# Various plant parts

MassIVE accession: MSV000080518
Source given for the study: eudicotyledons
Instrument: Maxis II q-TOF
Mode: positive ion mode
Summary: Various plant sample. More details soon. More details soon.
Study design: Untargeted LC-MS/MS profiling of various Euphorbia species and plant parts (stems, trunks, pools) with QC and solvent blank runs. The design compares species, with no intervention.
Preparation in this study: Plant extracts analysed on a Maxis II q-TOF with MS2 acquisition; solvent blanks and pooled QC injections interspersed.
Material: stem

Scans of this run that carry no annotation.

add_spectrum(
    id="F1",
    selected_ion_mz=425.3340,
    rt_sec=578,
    peak_list={113.1326: 3, 167.1046: 4, 176.1061: 5, 194.1166: 15, 212.1255: 6, 222.1111: 100, 223.1144: 15, 237.1084: 3, 240.1219: 52, 241.1240: 6, 278.1735: 39, 279.1754: 7, 296.1844: 11, 297.1857: 2, 334.2336: 8, 408.3081: 18, 409.3153: 5, 423.3160: 3}
)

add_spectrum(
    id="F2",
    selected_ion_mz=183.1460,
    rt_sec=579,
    peak_list={72.0829: 45, 84.0720: 6, 121.1009: 8, 123.0776: 4, 123.1173: 3, 125.0702: 5, 133.1785: 4, 138.0557: 5, 141.0639: 6, 141.9579: 8, 142.9803: 6, 151.1247: 6, 156.1360: 100, 157.1412: 4, 159.9671: 5, 165.0860: 5, 166.0887: 3, 183.1481: 67}
)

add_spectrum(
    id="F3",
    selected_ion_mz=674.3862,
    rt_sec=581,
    peak_list={83.0516: 38, 161.0954: 21, 187.1106: 11, 225.1252: 13, 229.1579: 11, 239.1445: 11, 267.1718: 45, 277.1570: 16, 285.1855: 25, 295.1695: 62, 313.1797: 62, 314.1801: 11, 355.1876: 14, 373.1989: 21, 557.3090: 83, 558.3119: 31, 597.3403: 100, 598.3417: 41}
)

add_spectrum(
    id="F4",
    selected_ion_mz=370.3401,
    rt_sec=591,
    peak_list={83.0848: 3, 97.1008: 4, 109.1009: 3, 111.1158: 3, 114.0929: 3, 123.1157: 3, 127.0367: 3, 128.1074: 4, 135.1156: 4, 149.1288: 3, 156.1404: 2, 170.1521: 2, 268.2585: 2, 275.2717: 8, 293.2802: 14, 310.3090: 100, 311.3090: 21}
)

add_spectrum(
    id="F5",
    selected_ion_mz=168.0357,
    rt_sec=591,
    peak_list={106.0903: 9, 108.1187: 8, 109.0010: 9, 109.0758: 30, 110.0015: 8, 110.0599: 8, 110.0745: 8, 111.0610: 9, 125.0712: 28, 125.0898: 35, 126.0505: 8, 126.9224: 6, 149.0257: 7, 150.0613: 8, 151.0102: 100, 151.0948: 19, 152.0186: 20, 168.0344: 72}
)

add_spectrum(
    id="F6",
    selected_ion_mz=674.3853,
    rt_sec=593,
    peak_list={83.0514: 49, 161.0950: 30, 225.1285: 14, 249.1633: 18, 253.1529: 14, 267.1730: 57, 277.1572: 17, 285.1848: 32, 295.1682: 75, 296.1669: 18, 313.1792: 64, 314.1788: 15, 355.1911: 18, 373.1988: 20, 557.3109: 100, 558.3160: 36, 597.3426: 97, 598.3439: 45}
)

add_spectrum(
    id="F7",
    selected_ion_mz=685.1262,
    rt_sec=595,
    peak_list={95.0869: 6, 109.1009: 9, 149.1316: 10, 163.1470: 12, 191.1782: 29, 205.1949: 11, 207.1723: 11, 217.1951: 7, 219.2092: 50, 220.2129: 9, 409.3814: 45, 410.3860: 14, 427.3922: 100, 428.3963: 36, 429.4021: 5, 444.4200: 19, 445.4200: 8, 467.3851: 7}
)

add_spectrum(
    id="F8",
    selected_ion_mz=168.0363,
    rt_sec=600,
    peak_list={82.0252: 5, 89.0576: 5, 98.0175: 4, 108.0464: 5, 109.0057: 11, 109.0782: 13, 110.0766: 6, 124.0876: 5, 124.9905: 4, 125.0933: 12, 126.0439: 5, 126.0729: 7, 150.0772: 13, 151.0110: 89, 151.0952: 26, 152.0819: 5, 166.1094: 4, 168.0395: 100}
)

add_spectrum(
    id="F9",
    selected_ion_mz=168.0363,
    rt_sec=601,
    peak_list={82.0288: 8, 108.9981: 14, 109.0737: 6, 123.0800: 11, 124.0854: 5, 125.0927: 13, 141.0877: 5, 150.0625: 12, 150.0833: 3, 151.0098: 100, 151.0735: 9, 151.0932: 16, 151.1127: 6, 152.0991: 8, 168.0357: 59}
)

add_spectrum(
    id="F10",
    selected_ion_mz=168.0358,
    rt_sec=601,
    peak_list={71.0540: 8, 82.0252: 5, 82.0414: 7, 109.0301: 5, 109.0592: 7, 110.0621: 6, 124.0877: 5, 125.0873: 10, 125.1083: 7, 126.8956: 2, 127.0748: 6, 133.0663: 6, 150.0663: 7, 151.0110: 100, 151.1013: 14, 152.0084: 5, 152.0476: 5, 168.0356: 46}
)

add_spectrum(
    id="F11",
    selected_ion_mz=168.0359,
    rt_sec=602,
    peak_list={79.0234: 7, 80.9522: 8, 80.9647: 7, 108.9990: 9, 110.0642: 21, 123.0752: 17, 124.8528: 6, 124.9683: 6, 125.0834: 16, 125.1661: 7, 143.0733: 4, 149.8934: 9, 151.0112: 100, 151.0712: 14, 151.0974: 51, 152.0231: 5, 152.9559: 4, 168.0351: 64}
)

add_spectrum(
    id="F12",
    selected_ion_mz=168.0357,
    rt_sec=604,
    peak_list={85.0427: 6, 86.0779: 3, 89.0651: 7, 109.0009: 15, 109.0758: 5, 109.0987: 4, 124.0908: 7, 126.0618: 4, 126.0863: 5, 127.0885: 10, 128.0245: 4, 150.0672: 14, 150.9344: 6, 151.0108: 100, 151.0691: 14, 152.0084: 6, 159.0785: 5, 168.0384: 29}
)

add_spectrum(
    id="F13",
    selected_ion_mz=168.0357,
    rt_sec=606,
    peak_list={91.0534: 7, 107.0838: 5, 109.0003: 10, 109.0738: 5, 110.0580: 6, 111.0906: 5, 123.0766: 8, 123.1154: 6, 124.0858: 14, 125.0875: 46, 126.0864: 5, 127.0480: 5, 133.0893: 6, 151.0116: 100, 151.0444: 6, 151.0963: 12, 152.0134: 6, 168.0364: 32}
)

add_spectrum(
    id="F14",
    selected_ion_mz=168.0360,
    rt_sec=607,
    peak_list={82.0307: 7, 109.0655: 17, 110.0559: 5, 123.0779: 6, 123.1154: 5, 125.0817: 11, 126.0887: 7, 128.0673: 4, 140.1144: 5, 141.0878: 8, 150.0629: 10, 151.0088: 100, 151.0445: 2, 168.0379: 55}
)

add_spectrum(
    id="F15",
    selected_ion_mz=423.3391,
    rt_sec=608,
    peak_list={95.0856: 3, 109.1013: 5, 121.1004: 2, 123.1168: 6, 137.1333: 3, 189.1613: 3, 205.1944: 3, 217.1932: 3, 219.2093: 3, 229.1948: 11, 241.1926: 3, 245.1875: 3, 247.2015: 10, 259.2044: 7, 273.2173: 4, 387.3679: 4, 407.3645: 8, 423.3429: 100}
)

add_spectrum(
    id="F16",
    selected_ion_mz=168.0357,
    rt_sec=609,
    peak_list={73.9498: 7, 84.0794: 8, 84.9658: 7, 109.0010: 17, 124.0824: 13, 125.0851: 17, 126.0529: 6, 126.0685: 13, 127.0636: 6, 133.0800: 6, 142.1238: 7, 149.0720: 7, 151.0110: 100, 151.0590: 7, 151.0972: 23, 152.0011: 6, 152.0452: 7, 168.0367: 45}
)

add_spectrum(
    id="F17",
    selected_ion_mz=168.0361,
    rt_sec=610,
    peak_list={104.8880: 5, 107.0879: 6, 108.9998: 7, 109.0572: 7, 109.0822: 5, 123.0801: 10, 125.0911: 19, 126.0702: 11, 133.0274: 5, 150.0616: 5, 150.0932: 6, 151.0119: 100, 151.0372: 11, 151.0924: 21, 168.0357: 53}
)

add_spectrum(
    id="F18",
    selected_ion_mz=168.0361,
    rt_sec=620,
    peak_list={71.0959: 3, 83.0600: 4, 89.0613: 4, 108.9968: 3, 125.0868: 41, 126.0884: 6, 126.1041: 4, 127.0859: 5, 130.0860: 6, 137.0557: 5, 148.1316: 5, 149.0209: 4, 150.0004: 4, 150.8147: 5, 151.0100: 100, 151.0958: 28, 154.0887: 6, 168.0398: 78}
)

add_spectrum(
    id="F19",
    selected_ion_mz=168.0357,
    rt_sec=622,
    peak_list={82.0308: 19, 98.0726: 11, 108.0609: 16, 108.0836: 10, 109.0778: 10, 111.0464: 21, 125.0860: 43, 126.0746: 15, 126.0952: 12, 127.0501: 12, 142.9591: 10, 149.0768: 10, 150.0642: 14, 151.0104: 100, 151.0915: 23, 152.0214: 20, 152.0476: 11, 168.0342: 75}
)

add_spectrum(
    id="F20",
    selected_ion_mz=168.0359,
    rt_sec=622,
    peak_list={82.0289: 6, 109.0629: 15, 124.0884: 11, 125.0852: 9, 126.0686: 5, 126.0931: 5, 133.0824: 4, 150.0653: 19, 150.0956: 5, 151.0111: 100, 151.0972: 6, 151.9350: 3, 168.0374: 51}
)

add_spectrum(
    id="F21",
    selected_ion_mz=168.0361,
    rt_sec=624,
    peak_list={99.0437: 9, 105.0348: 7, 107.9640: 7, 108.9992: 11, 109.0782: 16, 109.9997: 7, 124.0841: 26, 125.0873: 22, 126.0665: 8, 126.0821: 8, 127.0706: 6, 150.1031: 7, 151.0116: 100, 151.0666: 8, 151.0910: 14, 151.1106: 7, 152.1068: 8, 168.0375: 55}
)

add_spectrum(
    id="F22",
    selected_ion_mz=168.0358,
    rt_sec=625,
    peak_list={85.0428: 4, 109.0011: 8, 109.0448: 5, 109.0594: 6, 110.0789: 5, 125.0352: 4, 125.0824: 12, 126.0766: 6, 126.0999: 3, 126.8757: 5, 127.0840: 5, 150.0573: 8, 151.0116: 100, 151.0617: 5, 151.0887: 13, 165.8306: 5, 166.0892: 3, 168.0389: 26}
)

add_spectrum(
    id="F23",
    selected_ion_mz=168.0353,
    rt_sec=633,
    peak_list={83.0527: 7, 97.0731: 6, 98.0568: 8, 107.9678: 7, 108.0401: 7, 108.9968: 6, 109.0693: 16, 110.0687: 12, 119.9574: 6, 125.0839: 20, 126.0639: 6, 141.0639: 8, 150.0645: 10, 151.0095: 100, 151.0352: 10, 151.0976: 16, 160.1255: 6, 168.0328: 30}
)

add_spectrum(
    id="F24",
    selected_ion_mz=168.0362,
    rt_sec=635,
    peak_list={81.0738: 8, 81.9243: 6, 108.0608: 7, 109.0632: 6, 125.0855: 27, 126.0750: 15, 127.0701: 7, 128.0670: 8, 130.0587: 8, 140.1517: 3, 149.0693: 7, 150.0271: 9, 150.0660: 8, 150.1055: 14, 151.0113: 100, 151.0954: 8, 152.0033: 7, 168.0354: 56}
)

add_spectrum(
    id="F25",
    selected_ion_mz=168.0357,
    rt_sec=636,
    peak_list={84.0574: 11, 84.9601: 9, 89.0781: 11, 90.0733: 9, 97.0672: 13, 109.0019: 14, 109.0691: 20, 121.0680: 11, 123.0776: 10, 124.0897: 8, 125.0826: 43, 126.0553: 11, 126.0723: 11, 149.0280: 9, 150.0624: 27, 151.0081: 100, 151.0900: 30, 168.0369: 65}
)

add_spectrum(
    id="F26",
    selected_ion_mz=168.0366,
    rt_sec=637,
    peak_list={82.9711: 5, 84.0465: 7, 89.0631: 5, 97.0770: 6, 107.0198: 6, 109.0055: 18, 110.0681: 4, 124.0838: 7, 125.0923: 10, 126.0794: 4, 126.0950: 6, 140.0905: 6, 143.0564: 6, 149.0935: 4, 151.0113: 100, 151.0994: 9, 152.0081: 7, 168.0359: 26}
)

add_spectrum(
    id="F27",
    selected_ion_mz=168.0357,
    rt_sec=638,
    peak_list={70.0688: 9, 82.0251: 10, 83.0671: 11, 109.0072: 15, 109.0611: 7, 111.0442: 7, 115.8864: 7, 124.0941: 7, 125.0886: 7, 126.1017: 10, 127.0903: 9, 127.1189: 6, 139.0384: 5, 150.0684: 7, 151.0112: 100, 151.0465: 8, 151.0893: 22, 168.0353: 68}
)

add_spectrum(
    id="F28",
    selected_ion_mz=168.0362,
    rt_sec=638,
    peak_list={70.0771: 7, 82.0323: 8, 89.0669: 22, 108.9998: 19, 109.0716: 15, 110.0410: 12, 123.0732: 10, 123.1173: 8, 124.1074: 11, 125.0058: 7, 125.0913: 13, 140.0763: 7, 151.0117: 100, 151.0660: 18, 151.0978: 8, 152.0140: 25, 152.0351: 7, 168.0336: 90}
)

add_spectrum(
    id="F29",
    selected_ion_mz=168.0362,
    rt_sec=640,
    peak_list={81.0702: 10, 82.0286: 13, 97.0789: 9, 98.0666: 7, 107.0486: 4, 109.0064: 8, 111.0714: 7, 124.0830: 6, 125.0864: 32, 126.0772: 10, 149.0741: 7, 151.0096: 89, 151.0563: 6, 151.0905: 5, 168.0366: 100}
)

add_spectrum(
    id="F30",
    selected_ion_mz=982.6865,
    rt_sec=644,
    peak_list={259.2058: 8, 276.2305: 9, 277.2145: 9, 294.2411: 8, 766.6105: 25, 767.6102: 12, 768.6145: 8, 784.6192: 100, 785.6248: 50, 786.6166: 33, 787.6220: 9, 802.6305: 30, 803.6338: 13, 804.6312: 9, 946.6707: 60, 947.6744: 32, 948.6747: 19, 949.6778: 5}
)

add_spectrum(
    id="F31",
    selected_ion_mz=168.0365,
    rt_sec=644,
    peak_list={82.0330: 9, 85.0409: 8, 109.0011: 7, 110.0267: 5, 125.0843: 25, 126.0841: 6, 135.1727: 3, 140.0790: 7, 150.0643: 13, 150.1345: 6, 151.0112: 100, 151.0541: 14, 151.1104: 5, 152.0746: 8, 165.7919: 6, 166.1940: 5, 168.0374: 70}
)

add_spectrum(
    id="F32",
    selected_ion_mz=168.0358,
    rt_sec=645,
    peak_list={83.0257: 4, 83.0510: 5, 85.0391: 4, 109.0046: 15, 109.0655: 5, 109.0883: 5, 123.0779: 4, 124.0847: 15, 124.1165: 5, 125.0869: 20, 130.0182: 5, 137.0768: 5, 140.1143: 4, 149.1157: 5, 150.0615: 6, 151.0110: 100, 151.0444: 4, 153.1478: 4}
)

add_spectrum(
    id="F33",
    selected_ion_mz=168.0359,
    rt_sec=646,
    peak_list={81.0704: 7, 89.0632: 20, 95.0879: 5, 104.9898: 7, 108.0569: 7, 109.0780: 7, 109.1029: 8, 124.0862: 16, 124.1055: 9, 125.0836: 27, 127.0592: 7, 150.0613: 28, 150.9370: 6, 151.0123: 100, 151.0542: 7, 151.0945: 11, 151.1202: 6, 168.0361: 34}
)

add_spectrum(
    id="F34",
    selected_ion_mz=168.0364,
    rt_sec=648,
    peak_list={82.0235: 7, 95.0511: 7, 109.0033: 16, 109.0406: 5, 109.0672: 12, 124.0723: 6, 125.0866: 33, 126.0619: 4, 141.0194: 6, 149.0745: 8, 150.0678: 10, 151.0112: 100, 151.0381: 10, 151.1080: 6, 152.0058: 7, 152.0158: 14, 152.0197: 10, 168.0386: 49}
)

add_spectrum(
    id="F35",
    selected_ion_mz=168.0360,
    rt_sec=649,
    peak_list={84.0449: 7, 109.0738: 5, 123.0823: 8, 124.0878: 3, 125.0084: 6, 125.0685: 9, 125.0916: 25, 128.0313: 7, 134.0588: 5, 141.0477: 4, 150.0640: 5, 151.0119: 100, 151.0347: 7, 151.0971: 19, 152.0086: 17, 152.0282: 8, 152.9561: 3, 168.0366: 49}
)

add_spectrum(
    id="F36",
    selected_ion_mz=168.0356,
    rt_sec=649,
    peak_list={82.0253: 13, 83.0601: 8, 89.0614: 10, 96.8991: 10, 109.0635: 11, 122.0678: 8, 124.0851: 17, 125.0872: 21, 126.0641: 13, 127.0525: 7, 133.0893: 6, 150.0737: 10, 151.0120: 100, 151.0714: 6, 151.0958: 9, 151.1276: 7, 152.0282: 7, 168.0377: 25}
)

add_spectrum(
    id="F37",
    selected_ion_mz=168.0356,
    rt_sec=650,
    peak_list={74.8998: 9, 82.0325: 16, 89.0633: 15, 95.0499: 20, 109.0004: 32, 109.0780: 29, 123.0978: 15, 124.0856: 9, 125.0843: 29, 126.0641: 10, 127.0862: 8, 131.1222: 9, 140.9604: 8, 150.0129: 14, 150.0616: 22, 151.0111: 72, 151.0910: 38, 168.0370: 100}
)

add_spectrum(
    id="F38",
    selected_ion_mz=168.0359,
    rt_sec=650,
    peak_list={79.1013: 9, 97.0694: 7, 108.0797: 4, 109.0697: 5, 109.1050: 8, 123.0801: 6, 126.0657: 10, 126.0932: 5, 138.1005: 5, 141.1516: 6, 150.0809: 8, 151.0101: 100, 151.0944: 13, 168.0355: 30}
)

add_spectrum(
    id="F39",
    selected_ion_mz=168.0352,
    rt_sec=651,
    peak_list={82.0252: 6, 89.0623: 13, 109.0011: 10, 109.0468: 6, 123.0756: 6, 125.0717: 9, 125.0892: 19, 126.0551: 10, 126.0975: 6, 127.0703: 6, 134.1185: 7, 139.0808: 7, 139.1113: 6, 150.0675: 13, 150.0906: 7, 151.0102: 100, 151.0981: 15, 152.0132: 20}
)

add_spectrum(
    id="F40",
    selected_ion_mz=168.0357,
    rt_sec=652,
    peak_list={70.9468: 5, 82.0270: 5, 96.0827: 7, 98.0588: 6, 109.0819: 7, 111.0809: 13, 121.0659: 6, 122.0851: 5, 123.1306: 6, 124.0855: 11, 125.0856: 23, 149.0839: 4, 150.0636: 17, 151.0099: 100, 151.0637: 6, 151.0941: 24, 160.1306: 8, 168.0360: 24}
)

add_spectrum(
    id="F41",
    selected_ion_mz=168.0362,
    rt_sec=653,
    peak_list={84.0866: 6, 84.9309: 4, 109.0010: 3, 109.0743: 7, 109.0965: 5, 124.0884: 8, 125.0817: 12, 126.0951: 7, 134.0609: 5, 141.0616: 7, 143.0399: 4, 149.0743: 3, 149.8130: 6, 150.0613: 5, 151.0099: 100, 151.0735: 6, 151.0977: 12, 168.0373: 57}
)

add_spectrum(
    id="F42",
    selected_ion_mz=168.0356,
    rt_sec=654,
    peak_list={77.0307: 6, 89.0633: 5, 95.0879: 5, 107.0694: 4, 108.9991: 18, 109.0419: 11, 110.0205: 6, 113.0561: 5, 125.0836: 16, 126.0655: 15, 126.0812: 15, 126.0856: 21, 140.0720: 6, 150.0681: 22, 151.0107: 100, 151.0932: 33, 152.0148: 7, 168.0340: 55}
)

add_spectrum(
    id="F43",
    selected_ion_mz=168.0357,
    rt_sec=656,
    peak_list={82.0254: 6, 98.0571: 7, 109.0013: 14, 111.0802: 5, 115.8783: 6, 125.0955: 12, 126.0643: 9, 131.0836: 7, 133.0849: 5, 133.8910: 8, 140.1051: 8, 150.0617: 7, 150.1031: 6, 151.0093: 87, 151.0691: 4, 151.0979: 23, 152.0725: 6, 168.0370: 100}
)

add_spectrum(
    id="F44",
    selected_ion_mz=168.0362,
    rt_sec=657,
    peak_list={82.0344: 5, 107.9661: 6, 109.0010: 21, 109.0719: 4, 111.0739: 6, 121.0860: 7, 123.0802: 5, 124.0994: 10, 125.0846: 20, 126.0620: 5, 127.0975: 6, 139.0905: 3, 149.0289: 9, 149.0868: 4, 149.1086: 5, 151.0097: 100, 151.0954: 7, 168.0370: 33}
)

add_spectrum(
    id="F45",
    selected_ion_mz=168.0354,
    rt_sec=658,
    peak_list={82.0236: 6, 83.0257: 6, 84.0595: 7, 89.0634: 14, 99.0556: 5, 108.0818: 4, 109.0386: 5, 110.0581: 7, 125.0845: 25, 126.0106: 5, 126.0864: 9, 127.0929: 7, 127.1378: 5, 151.0116: 100, 151.1105: 5, 152.0136: 4, 152.0634: 9, 168.0385: 64}
)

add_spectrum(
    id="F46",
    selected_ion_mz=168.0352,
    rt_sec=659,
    peak_list={81.0794: 10, 95.0492: 7, 109.0075: 6, 109.0303: 7, 123.0493: 10, 123.0890: 7, 125.0818: 25, 126.0664: 8, 133.0825: 7, 151.0102: 100, 151.0568: 4, 151.0739: 9, 151.1007: 5, 152.0118: 14, 152.0331: 6, 153.1824: 4, 161.1943: 3}
)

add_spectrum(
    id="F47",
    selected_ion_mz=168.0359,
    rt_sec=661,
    peak_list={75.0168: 7, 84.0886: 9, 109.0012: 9, 109.0593: 6, 123.0580: 9, 124.0856: 9, 125.0595: 8, 125.0854: 34, 126.0730: 8, 133.0893: 8, 149.0454: 6, 150.0618: 23, 150.0868: 12, 151.0106: 100, 151.0639: 19, 151.0933: 7, 152.0031: 13, 161.8662: 7}
)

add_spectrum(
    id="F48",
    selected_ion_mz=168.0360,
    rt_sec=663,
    peak_list={89.0576: 7, 97.1046: 4, 105.0326: 5, 107.0693: 4, 108.9575: 5, 108.9990: 5, 113.0623: 4, 124.0852: 7, 124.9683: 4, 125.0868: 15, 126.1466: 5, 139.9496: 4, 149.1084: 4, 150.0640: 13, 151.0123: 100, 151.0664: 8, 151.0956: 22, 168.0329: 41}
)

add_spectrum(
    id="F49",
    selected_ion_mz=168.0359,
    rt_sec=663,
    peak_list={70.1039: 7, 73.9275: 7, 82.0234: 5, 90.9604: 4, 109.0021: 12, 109.0675: 13, 110.0611: 11, 121.0989: 5, 124.0868: 12, 125.0861: 4, 133.0365: 5, 133.0892: 4, 145.8135: 6, 150.0694: 10, 151.0101: 100, 151.0639: 7, 151.0979: 13, 166.2017: 6}
)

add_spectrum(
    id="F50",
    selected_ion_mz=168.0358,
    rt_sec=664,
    peak_list={89.0613: 7, 103.0536: 4, 108.9949: 4, 109.0384: 5, 109.0717: 3, 110.0767: 4, 121.0726: 5, 125.0840: 23, 126.0707: 6, 126.9314: 5, 127.0658: 7, 150.0614: 6, 151.0111: 100, 151.0883: 5, 151.1370: 4, 152.0060: 6, 152.0795: 6, 168.0355: 39}
)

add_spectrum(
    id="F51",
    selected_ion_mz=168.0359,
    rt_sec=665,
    peak_list={98.1061: 5, 108.0444: 7, 108.9990: 6, 109.0633: 5, 109.0779: 8, 123.1175: 5, 124.0899: 5, 125.0834: 20, 126.0528: 5, 141.0499: 4, 150.0657: 17, 151.0119: 100, 151.0657: 7, 152.0157: 4, 152.0991: 5, 168.0348: 69}
)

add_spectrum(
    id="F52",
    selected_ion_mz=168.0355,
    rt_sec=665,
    peak_list={72.9939: 9, 97.0751: 6, 109.0011: 28, 109.0779: 7, 111.0790: 14, 123.0778: 11, 124.0921: 9, 125.0811: 15, 126.0662: 10, 127.0905: 10, 133.0823: 10, 150.0662: 6, 151.0091: 100, 151.0611: 15, 151.0737: 14, 151.0922: 17, 152.0133: 9, 168.0361: 55}
)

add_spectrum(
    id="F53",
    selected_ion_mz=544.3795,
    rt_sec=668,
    peak_list={179.0697: 5, 185.0799: 59, 186.0845: 4, 197.0799: 8, 207.0626: 4, 225.0746: 90, 226.0785: 10, 245.1013: 4, 281.1369: 100, 282.1409: 13, 297.2053: 4, 355.2098: 69, 356.2144: 14, 357.2246: 18, 411.2740: 40, 412.2760: 9, 467.3326: 8, 527.3498: 4}
)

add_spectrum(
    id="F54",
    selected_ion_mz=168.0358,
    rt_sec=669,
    peak_list={86.0355: 7, 101.9388: 10, 107.0591: 9, 108.1023: 9, 108.9978: 24, 109.0406: 8, 121.0989: 7, 123.0801: 15, 125.0662: 7, 125.0887: 23, 127.0144: 7, 127.0458: 8, 149.0284: 9, 150.0691: 12, 150.0932: 6, 151.0102: 100, 151.0929: 45, 168.0386: 87}
)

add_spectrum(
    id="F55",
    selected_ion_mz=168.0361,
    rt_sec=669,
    peak_list={82.0269: 33, 89.0575: 16, 108.0505: 10, 109.0446: 11, 109.0778: 12, 110.0620: 9, 124.1053: 10, 125.0899: 20, 126.0639: 11, 127.0142: 9, 131.0878: 10, 150.0985: 14, 150.9782: 14, 151.0073: 100, 151.0913: 48, 151.1493: 12, 152.0034: 9, 168.0360: 67}
)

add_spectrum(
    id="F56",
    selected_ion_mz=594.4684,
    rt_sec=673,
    peak_list={85.0304: 16, 127.0382: 10, 135.1177: 5, 145.0493: 22, 149.1318: 7, 161.1322: 5, 163.0587: 11, 175.1463: 5, 180.0843: 4, 203.1802: 5, 215.1793: 5, 243.2099: 4, 257.2267: 4, 315.3051: 5, 329.3198: 5, 397.3813: 100, 398.3850: 33, 399.3878: 5}
)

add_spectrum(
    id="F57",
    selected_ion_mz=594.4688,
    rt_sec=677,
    peak_list={85.0300: 13, 97.0289: 4, 127.0383: 7, 135.1170: 3, 145.0488: 22, 149.1326: 6, 161.1316: 6, 163.0595: 11, 175.1488: 4, 189.1619: 4, 203.1774: 5, 243.2089: 4, 257.2239: 4, 315.3016: 5, 329.3183: 4, 397.3817: 100, 398.3848: 33, 399.3898: 5}
)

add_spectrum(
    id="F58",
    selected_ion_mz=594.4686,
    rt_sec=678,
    peak_list={85.0303: 12, 97.0292: 4, 127.0378: 7, 135.1155: 5, 145.0491: 20, 149.1315: 6, 161.1319: 5, 163.0596: 12, 175.1461: 4, 189.1624: 4, 203.1781: 5, 215.1777: 3, 243.2086: 3, 315.3031: 4, 329.3165: 4, 397.3819: 100, 398.3844: 34, 399.3883: 4}
)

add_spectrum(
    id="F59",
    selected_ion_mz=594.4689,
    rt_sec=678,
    peak_list={85.0299: 10, 127.0384: 7, 135.1159: 4, 145.0489: 22, 149.1316: 6, 161.1317: 4, 163.0591: 11, 175.1469: 4, 180.0852: 3, 203.1782: 5, 215.1778: 3, 243.2092: 4, 257.2240: 3, 315.3036: 4, 329.3181: 3, 397.3815: 100, 398.3845: 33, 399.3867: 4}
)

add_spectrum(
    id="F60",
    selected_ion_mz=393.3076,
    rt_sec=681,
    peak_list={121.0624: 4, 123.1180: 5, 137.1294: 6, 149.0246: 41, 149.1308: 5, 161.1364: 4, 167.0310: 11, 177.1651: 6, 189.1633: 8, 191.1770: 25, 203.1760: 9, 217.1921: 5, 265.1767: 7, 273.2555: 100, 274.2615: 24, 355.2579: 4, 373.2729: 4, 391.2815: 8}
)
